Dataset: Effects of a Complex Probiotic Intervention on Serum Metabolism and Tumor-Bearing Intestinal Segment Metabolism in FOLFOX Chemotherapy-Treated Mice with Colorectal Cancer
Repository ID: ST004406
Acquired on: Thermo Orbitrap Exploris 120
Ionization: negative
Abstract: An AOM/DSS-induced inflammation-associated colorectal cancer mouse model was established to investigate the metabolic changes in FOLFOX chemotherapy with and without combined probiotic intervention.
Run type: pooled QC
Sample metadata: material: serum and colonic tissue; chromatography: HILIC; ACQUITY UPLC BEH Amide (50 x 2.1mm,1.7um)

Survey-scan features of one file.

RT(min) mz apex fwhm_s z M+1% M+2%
0.31 537.487 3.0e7 2 1 42 -
0.31 559.471 2.9e7 2 1 38 -
0.31 535.471 2.8e7 2 1 33 -
0.31 587.502 2.5e7 2 1 48 -
0.31 565.517 1.8e7 2 1 48 -
0.31 611.500 1.5e7 2 - - -
0.31 722.510 1.4e7 2 - - -
0.31 269.247 1.4e7 6 1 23 -
0.31 295.227 1.4e7 2 - - -
0.31 267.232 1.2e7 6 - - -
0.31 613.517 1.1e7 2 1 42 -
0.31 539.502 9.6e6 2 - - -
0.31 511.471 8.9e6 2 - - -
0.31 589.517 7.8e6 2 1 34 -
0.31 509.287 7.3e6 2 1 30 -
0.31 347.257 7.1e6 2 - - -
0.31 297.242 6.4e6 3 - - -
0.31 766.537 6.0e6 2 - - -
0.31 557.455 5.5e6 3 - - -
0.31 295.263 5.3e6 5 - - -
0.31 182.045 5.1e6 6 - - -
0.31 762.505 4.9e6 3 - - -
0.31 345.242 4.4e6 2 - - -
0.31 335.221 4.2e6 2 - - -
0.31 344.229 4.2e6 2 - - -
0.31 159.056 3.8e6 5 - - -
0.31 317.211 3.7e6 3 - - -
0.31 591.533 2.9e6 2 1 58 -
0.31 738.508 2.9e6 3 - - -
0.31 297.278 2.6e6 3 - - -
0.31 606.459 2.2e6 3 - - -
0.32 414.211 9.6e6 3 - - -
0.32 363.251 2.1e6 3 - - -
0.33 174.055 3.8e6 4 - - -
0.33 385.235 2.4e6 3 - - -
0.34 146.965 3.8e6 3 - - -
0.34 399.219 3.0e6 5 1 27 -
0.34 388.209 2.2e6 3 - - -
0.34 375.219 2.2e6 9 1 29 -
0.35 254.980 2.0e7 2 - - -
